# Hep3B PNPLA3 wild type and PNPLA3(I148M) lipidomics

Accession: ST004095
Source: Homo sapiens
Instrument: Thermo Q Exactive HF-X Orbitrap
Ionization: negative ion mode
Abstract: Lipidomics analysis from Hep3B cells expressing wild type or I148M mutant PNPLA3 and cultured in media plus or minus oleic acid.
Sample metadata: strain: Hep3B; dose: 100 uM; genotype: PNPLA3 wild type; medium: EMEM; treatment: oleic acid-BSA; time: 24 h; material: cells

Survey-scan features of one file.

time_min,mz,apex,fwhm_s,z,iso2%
13.61,1555.148,4.8e4,5,-,-
13.63,788.583,4.0e5,20,-,-
13.63,1464.893,3.0e5,7,1,34
13.63,887.583,2.1e5,24,-,-
13.63,841.647,2.1e5,23,1,-
13.63,924.594,1.9e5,50,-,-
13.63,852.516,9.9e4,8,1,-
13.63,866.517,9.4e4,10,-,-
13.63,1538.116,9.4e4,7,1,-
13.63,1542.146,8.3e4,6,1,-
13.63,768.166,8.0e4,7,-,-
13.63,411.384,6.8e4,27,-,-
13.63,1034.488,6.7e4,9,-,-
13.63,860.497,6.3e4,10,-,-
13.63,784.585,4.6e4,26,-,-
13.63,383.353,4.4e4,26,-,-
13.64,904.531,3.2e5,9,1,16
13.64,972.519,1.1e5,10,1,-
13.64,882.546,1.0e5,8,1,-
13.64,221.154,8.2e4,23,-,-
13.64,801.565,6.1e4,7,-,-
13.64,1568.160,4.4e4,4,-,-
13.66,761.606,4.2e4,15,-,-
13.67,886.581,4.0e5,21,-,-
13.67,847.617,5.7e4,23,-,-
13.67,950.609,5.5e4,22,-,-
13.67,843.650,4.2e4,21,-,-
13.69,789.584,1.3e5,15,-,-
13.69,954.568,1.0e5,20,1,-
13.69,523.510,6.7e4,64,-,-
13.69,948.550,5.9e4,24,-,-
13.69,808.576,5.1e4,8,-,-
13.70,637.505,3.1e5,6,1,8
13.70,236.105,7.1e4,29,-,-
13.70,888.582,6.8e4,23,-,-
13.70,988.694,5.9e4,7,1,-
13.70,1022.554,5.2e4,18,-,-
13.70,277.145,4.5e4,23,-,-
13.70,299.259,4.3e4,35,-,-
13.72,681.512,1.6e5,14,-,-
13.72,313.239,5.3e4,34,-,-
13.73,1367.842,1.1e5,6,1,46
13.73,749.500,9.5e4,8,-,-
13.73,454.435,7.9e4,27,-,-
13.73,980.583,4.4e4,23,-,-
13.75,903.600,9.9e4,7,1,-
13.75,1329.803,8.4e4,6,1,-
13.76,485.000,8.9e4,78,-,-
13.76,818.524,7.8e4,6,1,-
13.78,818.535,9.0e4,5,1,-
13.78,1180.757,7.6e4,6,1,38
13.78,1133.704,6.5e4,8,1,-
13.79,816.636,7.3e4,5,-,-
13.81,1014.710,3.8e5,6,1,20
13.81,1480.890,1.4e5,5,1,30
13.81,839.601,9.3e4,21,-,-
13.81,891.682,9.2e4,10,1,-
13.81,1399.868,6.9e4,5,1,-
13.81,1178.770,4.3e4,5,-,-
13.82,594.547,1.3e5,6,1,-
13.82,962.679,1.3e5,7,1,25
13.82,662.534,5.6e4,6,-,-
13.82,288.937,4.6e4,51,-,-
13.84,212.979,2.6e5,85,-,-
13.84,1176.763,1.7e5,8,-,-
13.84,848.543,1.5e5,8,1,-
13.84,868.607,9.1e4,19,1,-
13.84,1218.733,8.6e4,7,1,31
13.84,214.386,7.5e4,18,-,-
13.84,1248.310,5.5e4,12,1,103
13.84,223.028,4.4e4,10,-,-
13.85,600.513,4.3e5,6,1,34
13.85,1438.879,3.8e5,6,1,34
13.85,627.532,3.8e5,7,1,9
13.85,840.575,2.6e5,11,1,16
13.85,838.598,2.2e5,15,-,-
13.85,636.559,1.3e5,7,1,-
13.85,815.633,9.7e4,18,-,-
13.85,241.996,9.3e4,41,-,-
13.85,666.510,7.9e4,68,-,-
13.85,850.558,5.8e4,24,-,-
13.85,916.531,4.5e4,11,1,-
13.87,866.589,1.4e5,18,1,-
13.87,704.546,1.1e5,6,1,-
13.87,829.581,7.9e4,43,-,-
13.87,724.520,6.8e4,7,-,-
13.87,725.522,5.7e4,5,-,-
13.87,888.678,5.4e4,6,1,-
13.87,696.579,5.1e4,5,-,-
13.88,694.599,4.6e4,5,-,-
13.90,1277.810,1.4e5,7,1,53
13.91,707.529,7.2e4,6,1,-
13.93,775.514,6.7e4,7,-,-
13.93,1227.739,4.5e4,5,-,-
13.94,1050.677,2.9e5,7,1,27
13.94,310.931,9.7e4,60,-,-
13.94,378.918,6.7e4,25,-,-
13.94,741.544,4.7e4,13,-,-
13.96,316.948,8.6e4,39,-,-
13.96,865.619,7.5e4,22,-,-
13.97,765.586,1.8e5,25,-,-
13.97,228.906,1.1e5,16,-,-
13.97,1303.788,1.0e5,6,1,28
13.97,232.986,1.0e5,29,-,-
13.97,222.878,7.6e4,28,-,-
13.97,1341.826,6.5e4,8,1,-
13.97,715.529,5.0e4,19,-,-
13.99,271.016,1.8e5,22,-,-
13.99,299.919,1.6e5,31,-,-
13.99,300.097,1.0e5,28,-,-
13.99,220.877,6.3e4,19,-,-
13.99,692.545,5.2e4,7,-,-
13.99,624.558,4.9e4,7,-,-
14.00,821.592,2.8e5,7,1,-
14.00,329.033,1.9e5,36,-,-
14.00,384.935,1.6e5,26,-,-
14.00,868.654,1.2e5,7,1,-
14.00,647.466,9.2e4,50,-,-
14.00,212.910,8.7e4,20,-,-
14.00,929.614,6.2e4,6,-,-
14.00,236.930,5.9e4,39,-,-
14.00,219.878,5.5e4,18,-,-
14.00,430.069,4.3e4,17,-,-
14.02,764.581,4.0e5,24,-,-
14.02,862.609,3.0e5,8,1,52
14.02,988.694,2.2e5,6,1,28
14.02,657.475,5.8e4,22,-,-
14.02,250.964,5.3e4,36,-,-
14.02,216.879,4.5e4,31,-,-
14.04,1095.853,1.5e5,17,-,-
14.04,1159.719,1.1e5,9,1,-
14.04,777.549,1.1e5,22,-,-
14.04,811.581,7.8e4,20,-,-
14.04,726.546,7.0e4,8,1,-
14.04,904.619,6.5e4,7,1,-
14.04,719.586,6.1e4,25,-,-
14.04,766.587,6.1e4,18,-,-
14.05,685.590,1.5e5,18,1,-
14.05,753.577,1.5e5,13,1,17
14.05,930.548,1.3e5,6,1,-
14.07,862.559,3.9e5,7,1,18
14.07,662.574,2.9e5,6,1,-
14.07,924.529,6.3e4,7,1,-
14.07,207.088,5.8e4,70,-,-
14.07,998.534,5.3e4,8,1,-
14.07,839.605,4.3e4,7,-,-
14.08,730.564,2.9e5,6,1,-
14.08,917.614,2.5e5,8,1,20
14.08,1126.746,8.2e4,6,1,-
14.08,912.573,7.9e4,5,1,-
14.08,264.934,7.4e4,51,-,-
14.08,752.561,6.6e4,9,-,-
14.10,859.584,1.1e5,18,1,-
14.10,407.169,7.7e4,28,-,-
14.10,736.585,7.0e4,14,-,-
14.10,674.485,6.7e4,40,-,-
14.10,737.581,5.9e4,18,-,-
14.10,858.580,5.2e4,12,-,-
14.10,1291.824,4.3e4,5,-,-
14.11,1096.857,1.4e5,16,1,-
14.11,972.519,1.2e5,7,1,-
14.11,792.608,1.0e5,20,-,-
14.11,763.605,1.0e5,26,-,-
14.11,1040.505,5.9e4,7,-,-
14.11,852.518,5.3e4,8,1,-
14.11,768.942,4.8e4,6,-,-
14.11,1465.831,4.2e4,5,1,-
14.13,904.531,2.4e5,7,1,-
14.13,898.515,1.4e5,7,1,-
14.13,959.593,6.0e4,12,1,-
14.13,933.643,5.9e4,10,-,-
14.13,1034.487,5.0e4,7,-,-
14.13,774.802,4.5e4,7,-,-
14.13,762.385,4.2e4,6,-,-
14.14,1397.852,3.2e5,6,1,37
14.14,1024.661,2.4e5,7,1,28
14.14,816.612,1.6e5,18,1,-
14.14,778.637,9.2e4,21,-,-
14.14,966.501,8.0e4,7,1,-
14.16,1164.762,4.0e5,7,1,27
14.16,865.580,1.2e5,7,-,-
14.16,1351.845,1.1e5,7,1,48
14.16,882.545,9.0e4,7,1,-
14.16,750.532,5.7e4,9,-,-
14.16,650.517,4.4e4,29,-,-
14.16,1232.750,4.4e4,5,-,-
14.17,932.639,1.1e5,12,-,-
14.17,653.548,1.1e5,9,-,-
14.17,1464.894,9.9e4,6,-,-
14.17,934.654,9.2e4,13,-,-
14.17,870.622,8.2e4,26,-,-
14.17,474.286,5.5e4,6,-,-
14.17,1075.885,4.3e4,16,-,-
14.17,667.514,4.2e4,14,-,-
14.17,710.558,4.2e4,5,-,-
14.19,1196.788,2.3e5,7,1,30
14.19,590.552,1.3e5,7,1,-
14.19,626.528,1.0e5,6,1,39
14.19,965.620,1.0e5,5,-,-
14.19,992.662,5.5e4,4,-,-
